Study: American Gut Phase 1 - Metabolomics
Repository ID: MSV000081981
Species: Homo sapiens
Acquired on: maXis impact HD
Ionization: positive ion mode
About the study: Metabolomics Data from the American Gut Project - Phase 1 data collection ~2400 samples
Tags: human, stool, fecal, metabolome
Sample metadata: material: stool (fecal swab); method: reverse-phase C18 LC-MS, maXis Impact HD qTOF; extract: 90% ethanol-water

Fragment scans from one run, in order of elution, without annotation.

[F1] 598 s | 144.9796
116.968 3
121.965 100
131.884 4
131.963 14
144.980 34

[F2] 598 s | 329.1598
151.110 8
170.086 8
174.043 8
232.860 5
235.855 6
263.883 12
283.149 12
295.219 5
312.329 5
327.222 7
329.155 100

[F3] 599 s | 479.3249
95.084 7
123.039 7
208.895 7
227.204 6
268.182 4
282.828 6
287.239 9
310.885 8
311.284 5
312.036 6
395.181 5
435.351 4
440.951 6
476.353 8
477.486 6
479.324 100

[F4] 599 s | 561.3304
81.022 5
117.088 5
123.076 7
147.114 6
182.967 4
203.127 5
273.172 5
282.279 5
284.292 5
307.080 4
311.272 7
392.998 5
393.213 6
418.983 5
437.126 5
445.021 7
457.313 7
479.323 4
515.314 5
517.515 4
519.001 4
557.546 6
558.380 4
558.535 6
559.273 5
559.381 83
559.518 48
561.323 100

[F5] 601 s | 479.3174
90.976 9
98.985 11
124.937 29
264.274 8
283.173 7
311.131 5
311.300 9
330.149 5
371.153 6
407.809 7
436.969 6
437.358 7
476.283 5
477.289 6
479.325 100

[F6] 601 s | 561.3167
189.009 5
261.063 5
282.230 5
293.173 5
310.300 7
328.843 6
332.825 5
349.257 5
447.361 4
457.282 7
457.821 5
458.279 4
459.302 6
469.317 4
471.118 4
513.335 5
513.367 4
515.283 4
515.321 16
517.159 4
517.967 4
525.489 5
541.027 6
559.146 8
559.329 6
559.385 88
559.513 24
561.323 100

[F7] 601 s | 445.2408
79.055 7
89.059 4
91.057 3
140.063 4
180.070 4
211.055 4
225.046 5
285.012 3
289.060 4
340.078 4
365.176 4
399.232 15
402.973 4
442.333 3
443.295 17
443.333 26
445.238 100

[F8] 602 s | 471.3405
90.977 67
98.983 52
148.971 50
154.079 45
158.962 76
164.150 55
349.821 81
435.932 60
448.997 40
468.327 57
468.370 45
469.232 100
469.320 69

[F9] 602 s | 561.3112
133.978 6
139.149 5
149.131 6
163.149 3
190.893 4
213.186 9
237.048 5
265.250 4
282.260 4
310.305 6
331.843 3
336.100 5
393.789 4
402.729 4
473.277 4
479.321 4
481.653 5
505.291 6
515.301 6
516.328 6
536.364 6
539.710 4
542.615 8
556.570 4
559.017 4
559.157 4
559.385 100
559.521 54

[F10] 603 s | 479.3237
98.986 6
124.942 7
171.035 6
191.907 8
267.167 4
277.836 7
281.128 12
308.819 9
311.136 14
342.219 8
396.981 7
417.217 6
423.230 6
433.242 7
436.362 5
442.990 10
465.170 6
468.281 5
477.225 5
479.324 100

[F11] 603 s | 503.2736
110.032 68
198.017 43
231.093 61
254.044 66
311.188 41
311.283 52
332.139 43
334.887 68
357.132 41
377.118 29
399.219 52
418.966 29
436.092 41
442.327 45
453.844 54
457.273 100
466.408 43
500.410 54
501.327 39
501.367 64

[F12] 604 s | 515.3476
168.992 5
176.955 5
208.882 4
218.915 8
256.271 5
257.269 6
327.202 6
351.163 5
358.912 6
377.986 4
395.907 5
446.799 5
455.324 5
457.345 7
461.221 6
469.515 4
471.001 7
479.152 4
498.309 6
512.505 5
512.963 5
513.282 8
513.371 7
513.443 6
515.352 100

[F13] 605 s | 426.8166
82.945 25
90.976 100
93.069 36
107.964 25
113.130 39
123.938 26
190.904 21
197.083 27
200.931 30
203.049 24
250.150 29
261.891 52
309.266 35
327.218 25
368.991 26
376.059 40
378.928 22
424.211 22
424.463 61
424.971 29
425.222 45

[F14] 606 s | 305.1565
82.939 5
113.069 6
190.012 6
200.857 5
233.212 4
237.892 5
251.180 8
289.160 5
303.105 4
303.141 6
303.216 4
305.157 100

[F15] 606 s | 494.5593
90.973 40
98.983 100
158.963 48
174.954 58
186.902 68
203.127 38
238.873 50
241.272 54
257.176 38
260.126 48
270.308 44
297.149 58
299.125 50
347.373 44
377.242 38
381.798 38
396.013 78
401.214 42
435.276 64
436.367 72
437.205 44
439.667 38
451.359 46
457.331 56
489.730 50
489.813 50
491.316 50
493.001 64

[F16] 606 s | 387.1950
90.976 9
216.929 5
252.965 3
283.000 7
284.158 5
284.302 3
302.174 5
327.146 4
339.353 4
341.193 15
342.193 3
360.811 6
368.203 3
371.193 3
371.218 5
384.698 6
385.257 22
385.295 22
387.199 100

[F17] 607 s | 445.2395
82.945 2
90.978 2
105.059 2
108.032 3
133.082 3
143.101 3
165.093 3
203.856 5
253.222 3
258.069 3
292.988 4
328.999 2
359.022 2
385.247 2
389.025 2
397.005 3
399.231 4
400.174 2
401.140 2
401.186 2
427.211 4
428.721 4
442.995 2
443.290 14
443.331 8
445.239 100

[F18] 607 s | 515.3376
90.973 40
180.871 47
181.984 79
186.085 43
208.893 55
215.165 64
256.257 74
263.878 51
283.256 64
290.816 36
317.319 57
427.263 96
469.308 51
476.268 43
512.365 100
512.522 64
513.337 34
513.386 38

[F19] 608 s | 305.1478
80.951 40
303.153 100

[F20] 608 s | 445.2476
107.966 45
140.070 18
239.146 25
335.812 17
342.197 15
399.187 34
399.234 45
400.232 29
425.293 16
427.221 28
443.302 100
443.331 80

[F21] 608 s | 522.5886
129.050 2
156.963 4
190.900 5
195.011 2
215.066 2
240.197 3
283.027 2
286.986 3
291.940 2
299.117 2
397.045 3
403.246 3
450.224 3
451.194 2
479.040 2
479.323 5
480.338 9
480.781 2
485.342 2
505.174 2
506.492 2
519.256 2
519.348 4
520.607 3
521.015 2
522.596 100

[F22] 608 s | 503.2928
80.948 62
166.083 58
181.000 35
182.996 57
254.982 45
261.133 32
278.937 70
286.814 33
311.295 67
332.978 57
336.994 40
337.060 30
343.015 47
365.801 45
379.131 45
391.142 28
452.884 70
454.439 28
457.276 95
458.277 32
459.282 48
462.989 45
483.943 40
485.355 42
500.407 40
501.186 37
501.253 33
501.300 100

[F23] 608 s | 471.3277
132.966 6
147.114 9
155.009 8
170.971 9
212.238 6
249.807 12
312.270 9
316.834 8
330.925 4
386.787 5
430.992 7
466.114 7
466.522 5
468.350 6
468.381 5
468.555 4
469.249 8
469.340 12
471.327 100

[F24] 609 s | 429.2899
80.949 5
167.066 5
177.012 4
181.079 7
190.899 7
204.054 5
258.890 3
335.224 6
370.993 5
425.413 5
427.219 5
427.300 100
429.286 49

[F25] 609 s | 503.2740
132.987 54
227.197 39
290.975 28
347.176 28
357.267 28
358.685 38
399.244 38
400.237 29
404.483 37
412.272 20
437.195 23
439.248 38
458.277 25
462.955 32
483.339 35
501.189 23
501.298 42
501.348 100

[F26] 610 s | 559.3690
82.035 39
87.041 37
90.976 31
99.081 36
125.081 53
137.095 87
158.019 23
165.108 29
204.122 28
219.176 27
223.093 40
350.194 28
393.179 25
394.327 33
457.285 39
458.285 27
480.930 29
515.315 49
516.302 25
536.360 31
538.995 25
545.482 28
551.778 27
556.376 79
556.543 28
557.367 100
557.516 43
557.566 31

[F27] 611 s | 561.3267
119.085 4
162.990 4
185.147 3
282.280 7
296.865 4
310.306 7
318.250 4
326.959 3
327.325 4
339.314 4
383.084 4
390.955 3
391.000 3
395.228 4
399.250 5
435.234 4
435.355 3
479.323 4
515.257 3
515.305 6
523.556 4
536.364 4
558.384 5
558.528 4
559.283 5
559.382 97
559.519 26
561.325 100

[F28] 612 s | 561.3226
107.968 5
190.971 3
223.070 5
227.052 4
265.267 4
275.080 4
281.293 3
310.308 7
330.856 4
334.315 5
346.929 5
348.244 4
357.255 4
385.233 5
444.327 4
494.932 3
513.385 3
515.325 6
516.327 3
521.768 3
542.534 3
555.348 3
559.141 6
559.377 88
559.513 26
559.570 6
559.735 3
561.323 100

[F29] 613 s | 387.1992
80.949 5
89.062 7
160.046 4
168.111 4
218.923 4
249.169 3
281.117 6
283.156 4
294.270 5
295.184 6
304.961 4
305.983 4
318.921 4
319.218 4
341.177 3
371.229 10
385.038 6
385.252 24
385.281 19
387.199 100

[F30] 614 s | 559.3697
87.042 100
101.072 34
136.122 26
203.128 30
217.192 36
221.147 36
232.955 39
233.015 28
241.134 28
321.062 32
331.317 32
342.769 32
358.146 22
394.883 28
415.231 27
431.243 22
457.281 39
476.023 28
515.214 23
515.281 30
539.782 30
541.554 28
556.265 29
556.369 38
556.569 43
556.986 33
557.363 25
557.382 34

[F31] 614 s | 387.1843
90.979 36
122.030 22
299.144 25
341.137 17
341.188 88
343.212 19
371.227 19
385.254 100

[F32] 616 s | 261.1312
116.970 7
138.088 7
162.051 7
190.943 5
215.885 7
217.995 7
231.031 8
245.062 4
261.129 100

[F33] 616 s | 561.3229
81.033 5
158.967 5
162.995 4
175.069 8
190.924 5
193.154 6
199.154 6
226.938 6
252.187 6
279.115 4
282.279 9
295.302 5
299.306 5
308.955 7
388.401 4
399.245 7
402.902 5
408.961 6
458.279 6
512.414 6
515.321 10
530.035 7
540.535 5
558.426 5
559.383 100
559.515 47
559.757 5
561.325 96

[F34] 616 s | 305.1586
113.056 11
236.997 13
253.112 10
305.154 100

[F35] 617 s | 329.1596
162.913 9
175.918 9
204.863 5
211.887 5
238.876 6
259.882 8
261.145 13
276.955 13
286.312 7
309.265 7
326.376 8
327.005 8
327.383 9
329.159 100

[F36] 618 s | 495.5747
85.104 25
87.044 29
98.984 13
110.905 10
158.971 17
199.093 28
219.133 13
221.141 25
239.166 18
261.175 11
266.979 14
285.814 17
302.831 13
303.834 24
310.297 13
324.944 14
327.085 16
357.015 11
357.235 16
412.953 17
435.365 11
438.226 11
457.344 21
489.802 44
493.226 23
493.544 13
493.987 10
495.575 100

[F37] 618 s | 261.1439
138.102 100
203.893 54
210.882 57
221.152 63

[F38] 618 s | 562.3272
80.948 7
131.078 7
158.952 8
200.977 9
214.139 9
282.279 22
299.305 11
309.322 7
310.308 23
324.127 6
330.852 11
415.224 9
469.287 9
487.387 7
496.994 9
513.374 7
515.313 10
519.282 8
549.450 9
555.826 9
558.112 9
559.385 100
559.520 51
559.852 12
560.315 12
560.372 20
560.415 9
560.527 23

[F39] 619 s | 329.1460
80.945 85
90.979 100
95.051 44
158.964 67
161.016 40
180.185 49
189.099 38
240.850 35
245.892 44
265.050 45
281.897 42
283.143 93
286.985 53
290.925 29
291.093 55
327.217 75
327.392 31

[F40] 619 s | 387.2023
80.946 6
82.945 6
117.091 6
216.922 5
249.154 6
318.995 4
319.986 6
320.936 4
341.187 3
371.257 6
385.149 4
385.200 9
385.255 28
385.288 26
387.197 100

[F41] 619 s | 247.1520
124.085 100
148.086 16
163.004 5
206.135 8

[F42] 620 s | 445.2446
80.949 15
90.975 8
107.970 7
127.074 5
136.060 4
190.126 5
203.181 6
233.183 6
239.995 4
242.967 4
343.196 5
353.241 7
359.118 11
391.203 5
399.244 16
400.234 6
416.162 5
421.256 4
431.085 5
443.223 9
443.306 32
445.239 100

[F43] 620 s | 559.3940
90.976 31
145.083 32
173.140 28
175.055 21
203.125 35
223.881 24
255.061 21
257.222 31
262.159 22
287.015 21
291.220 34
303.099 31
311.295 24
356.951 24
391.114 21
391.247 16
411.271 25
412.281 19
415.185 28
493.192 25
494.294 28
499.994 22
512.394 19
515.318 100
556.354 28
556.407 28
557.374 43
557.502 21

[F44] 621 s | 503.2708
152.128 30
165.922 26
168.058 17
175.121 28
198.083 24
216.022 26
225.105 39
333.276 42
435.080 22
440.079 23
457.276 100
458.285 23
459.009 39
484.967 27
495.984 21
497.116 23
500.440 20
500.508 41
501.018 26
501.348 78
501.539 42

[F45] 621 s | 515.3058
89.058 59
172.116 31
203.182 46
284.184 46
304.983 46
323.036 50
327.203 46
344.949 44
348.985 44
373.883 56
455.162 31
467.366 100
467.420 43
469.307 46
477.019 33
498.792 48
508.196 37
511.117 33
511.357 44
512.374 57
512.501 69
513.255 56
513.339 91
513.517 30

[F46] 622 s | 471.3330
133.976 11
191.023 10
203.116 7
303.923 8
425.328 6
429.125 7
449.955 8
457.206 9
468.266 7
468.361 9
468.987 9
469.345 7
471.330 100

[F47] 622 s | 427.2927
90.977 66
92.978 78
135.004 100
172.980 62
190.899 72
226.946 75
303.191 59
317.918 59
369.294 50
425.173 100
425.340 59

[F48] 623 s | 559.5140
87.045 9
99.081 6
107.969 4
124.087 3
203.130 4
223.127 3
227.040 4
259.128 9
292.021 5
293.137 3
293.198 4
328.841 5
336.970 3
337.981 5
343.227 3
343.956 4
383.221 4
399.236 4
433.206 3
457.256 4
457.299 5
493.022 5
493.255 4
510.883 5
515.320 12
556.372 6
557.372 16
559.522 100

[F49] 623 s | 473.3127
95.087 9
133.982 5
189.061 6
218.912 7
251.043 5
286.984 9
367.796 5
380.983 5
406.329 9
430.921 10
430.987 8
444.304 6
446.263 7
470.362 9
471.331 100

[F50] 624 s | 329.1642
117.069 97
225.115 65
227.121 76
263.884 76
283.168 100
284.152 65
286.853 57
304.378 89

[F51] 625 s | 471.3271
177.987 5
221.141 3
230.249 3
260.926 5
294.933 4
303.178 5
305.990 4
333.280 5
354.975 4
423.335 6
432.990 4
453.360 3
459.965 4
468.262 3
469.167 3
469.342 5
469.378 6
471.329 100
